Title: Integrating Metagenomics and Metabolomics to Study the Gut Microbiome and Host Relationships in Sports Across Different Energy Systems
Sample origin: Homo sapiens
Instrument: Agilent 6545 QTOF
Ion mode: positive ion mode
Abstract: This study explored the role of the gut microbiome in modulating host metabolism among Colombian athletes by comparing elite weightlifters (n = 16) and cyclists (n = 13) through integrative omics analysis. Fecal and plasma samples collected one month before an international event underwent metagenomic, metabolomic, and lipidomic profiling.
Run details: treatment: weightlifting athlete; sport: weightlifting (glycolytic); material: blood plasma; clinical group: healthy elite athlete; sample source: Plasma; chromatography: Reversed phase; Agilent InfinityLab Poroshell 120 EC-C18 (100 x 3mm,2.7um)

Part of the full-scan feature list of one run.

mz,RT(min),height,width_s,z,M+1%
530.325,12.17,4.0e3,4,-,-
365.137,12.17,3.0e3,6,-,-
392.315,12.17,1.4e3,4,-,-
299.162,12.19,5.4e3,5,-,-
421.234,12.19,4.1e3,5,-,-
105.034,12.19,4.1e3,14,-,-
398.363,12.19,3.7e3,5,-,-
548.372,12.21,7.5e3,4,1,28
163.076,12.21,4.9e3,10,-,-
568.429,12.21,2.6e3,30,-,-
394.330,12.24,4.4e3,5,-,-
594.353,12.24,4.2e3,4,-,-
354.337,12.24,2.3e3,4,-,-
372.349,12.24,1.3e3,7,-,-
532.338,12.26,6.2e3,5,-,-
416.374,12.26,1.9e3,8,-,-
140.068,12.27,1.2e3,31,-,-
87.925,12.29,1.2e3,5,-,-
452.375,12.30,4.7e3,5,-,-
414.358,12.30,2.6e3,4,-,-
358.369,12.32,4.3e3,5,-,-
271.264,12.32,2.2e3,27,-,-
219.174,12.32,1.6e3,10,-,-
458.349,12.32,1.5e3,7,-,-
585.374,12.32,1.3e3,19,-,-
466.329,12.32,1.2e3,4,-,-
309.327,12.34,8.2e3,5,-,-
385.380,12.34,2.7e3,5,-,-
395.277,12.34,1.9e3,5,-,-
249.185,12.34,1.3e3,19,-,-
323.164,12.35,2.1e3,4,-,-
505.349,12.35,1.8e3,6,-,-
566.400,12.35,1.4e3,7,-,-
449.361,12.35,1.2e3,5,-,-
111.044,12.37,7.3e3,5,-,-
281.173,12.37,7.2e3,4,-,-
369.385,12.37,4.5e3,8,1,23
83.049,12.37,3.5e3,5,-,-
185.118,12.37,2.4e3,7,-,-
440.410,12.37,2.1e3,6,-,-
544.386,12.37,2.0e3,6,2,54
506.325,12.37,1.2e3,4,-,-
464.314,12.39,8.1e3,5,1,43
129.055,12.39,3.3e3,5,-,-
55.055,12.39,1.6e3,5,-,-
522.877,12.40,2.6e3,6,-,-
308.295,12.40,1.3e3,9,-,-
104.107,12.42,7.6e3,6,-,-
530.358,12.42,5.7e3,5,1,30
548.312,12.42,2.4e3,4,-,-
577.171,12.42,1.9e3,7,-,-
491.849,12.42,1.8e3,6,-,-
465.171,12.42,1.2e3,18,-,-
500.361,12.44,5.1e3,5,2,57
492.348,12.44,2.1e3,8,-,-
570.353,12.45,5.4e3,4,1,37
371.101,12.45,3.6e3,5,-,-
105.935,12.45,1.6e3,54,-,-
125.000,12.45,1.2e3,6,-,-
478.347,12.47,4.7e3,6,2,49
469.835,12.47,3.3e3,7,2,53
259.112,12.47,3.1e3,5,-,-
456.335,12.49,4.1e3,6,2,34
923.067,12.49,2.0e3,8,-,-
549.410,12.49,1.5e3,9,-,-
746.569,12.49,1.3e3,13,-,-
447.822,12.50,3.5e3,7,-,-
894.637,12.50,1.8e3,6,-,-
417.296,12.50,1.7e3,6,-,-
222.113,12.50,1.6e3,19,-,-
96.938,12.50,1.5e3,10,-,-
98.972,12.50,1.3e3,66,-,-
319.285,12.52,4.2e3,7,-,-
443.206,12.52,4.0e3,5,1,28
850.610,12.52,3.5e3,6,1,68
425.810,12.52,3.2e3,5,2,72
341.266,12.52,2.2e3,7,-,-
161.096,12.52,2.0e3,5,-,-
434.322,12.52,2.0e3,4,-,-
421.225,12.54,3.1e3,7,1,29
459.179,12.54,2.4e3,7,-,-
371.102,12.55,8.3e3,4,1,39
297.083,12.55,5.4e3,4,-,-
207.033,12.55,4.8e3,6,-,-
411.094,12.55,4.2e3,4,-,-
324.363,12.55,3.8e3,8,-,-
302.019,12.55,3.7e3,45,-,-
279.232,12.55,3.7e3,6,-,-
209.012,12.55,3.3e3,4,-,-
327.196,12.55,1.8e3,7,-,-
403.798,12.55,1.4e3,5,-,-
55.935,12.57,1.5e3,11,-,-
102.955,12.59,1.3e3,19,-,-
93.034,12.62,8.7e3,5,-,-
111.008,12.62,7.9e3,5,-,-
121.040,12.62,7.7e3,5,-,-
139.003,12.62,6.9e3,4,-,-
718.575,12.62,4.0e3,8,-,-
549.375,12.62,3.3e3,6,-,-
399.179,12.62,2.6e3,7,-,-
157.013,12.62,2.5e3,5,-,-
150.040,12.62,2.3e3,4,-,-
769.556,12.62,2.1e3,14,-,-
150.050,12.62,2.0e3,8,-,-
426.359,12.62,1.7e3,7,-,-
287.150,12.62,1.5e3,6,-,-
747.600,12.62,1.3e3,6,-,-
132.102,12.62,1.2e3,32,-,-
772.587,12.63,8.8e3,5,1,54
785.648,12.63,8.8e3,5,-,-
705.590,12.63,7.9e3,5,1,43
787.661,12.63,7.1e3,5,1,33
811.668,12.63,7.0e3,5,1,73
360.363,12.63,7.0e3,5,1,30
813.684,12.63,6.9e3,4,1,40
792.590,12.63,5.8e3,6,1,46
191.143,12.63,5.6e3,5,-,-
306.092,12.63,5.6e3,5,-,-
757.620,12.63,5.0e3,5,-,-
706.539,12.63,4.5e3,5,1,53
730.540,12.63,4.3e3,5,1,52
496.375,12.63,4.1e3,8,1,40
291.068,12.63,3.8e3,4,-,-
836.615,12.63,3.8e3,6,-,-
731.605,12.63,3.7e3,4,-,-
835.605,12.63,3.5e3,5,-,-
719.570,12.63,3.5e3,6,-,-
689.560,12.63,3.3e3,6,-,-
497.344,12.63,2.9e3,6,-,-
701.558,12.63,2.9e3,5,-,-
732.606,12.63,2.9e3,7,-,-
687.543,12.63,2.6e3,4,-,-
818.606,12.63,2.5e3,8,1,64
838.630,12.63,2.3e3,5,-,-
68.997,12.63,2.1e3,12,-,-
717.590,12.63,2.1e3,4,-,-
747.574,12.63,1.9e3,5,-,-
820.581,12.63,1.9e3,7,1,40
599.390,12.63,1.8e3,3,-,-
791.578,12.63,1.8e3,7,-,-
346.009,12.63,1.7e3,30,-,-
822.633,12.63,1.5e3,9,-,-
691.536,12.63,1.5e3,8,-,-
506.361,12.65,5.7e3,6,1,46
772.620,12.65,4.1e3,7,1,42
780.590,12.65,3.8e3,9,-,-
165.091,12.65,1.8e3,6,-,-
112.099,12.65,1.6e3,23,-,-
221.154,12.65,1.6e3,10,-,-
769.645,12.65,1.4e3,12,-,-
482.361,12.65,1.3e3,4,-,-
395.277,12.67,3.6e3,4,-,-
315.196,12.67,2.2e3,5,-,-
209.154,12.67,2.2e3,5,-,-
89.940,12.67,1.7e3,13,-,-
675.543,12.67,1.6e3,10,-,-
217.123,12.67,1.2e3,7,-,-
301.217,12.68,2.6e3,5,-,-
479.334,12.68,2.3e3,7,-,-
613.451,12.68,1.5e3,10,-,-
149.058,12.70,2.9e3,14,-,-
540.428,12.70,2.0e3,6,-,-
546.375,12.70,1.8e3,12,2,97
372.348,12.70,1.2e3,5,-,-
658.477,12.72,1.8e3,6,-,-
81.937,12.72,1.2e3,5,-,-
141.113,12.72,1.2e3,40,-,-
569.428,12.73,2.8e3,6,-,-
385.293,12.75,7.0e3,6,1,25
536.372,12.75,5.7e3,9,1,43
524.366,12.75,4.4e3,7,2,50
502.348,12.75,4.1e3,8,2,64
525.400,12.75,3.4e3,5,-,-
380.337,12.75,2.8e3,6,1,33
614.448,12.75,2.1e3,7,1,40
228.233,12.75,1.6e3,13,-,-
114.091,12.75,1.4e3,12,-,-
62.929,12.75,1.2e3,24,-,-
363.311,12.77,5.6e3,7,1,20
487.232,12.77,4.5e3,7,1,36
503.206,12.77,4.4e3,6,1,32
465.249,12.77,3.9e3,8,-,-
493.836,12.77,1.7e3,6,-,-
401.268,12.77,1.6e3,7,-,-
158.154,12.77,1.5e3,17,-,-
338.362,12.77,1.4e3,13,-,-
481.374,12.78,3.2e3,5,-,-
471.822,12.78,1.9e3,10,-,-
79.938,12.78,1.5e3,11,-,-
452.314,12.78,1.3e3,5,-,-
480.335,12.80,4.4e3,7,2,72
472.324,12.80,1.9e3,9,-,-
283.224,12.80,1.5e3,4,-,-
101.949,12.80,1.5e3,29,-,-
279.093,12.80,1.5e3,34,-,-
177.113,12.80,1.3e3,34,-,-
437.348,12.82,6.3e3,6,1,39
395.278,12.82,3.3e3,5,-,-
133.086,12.82,3.0e3,9,-,-
89.060,12.82,2.6e3,11,-,-
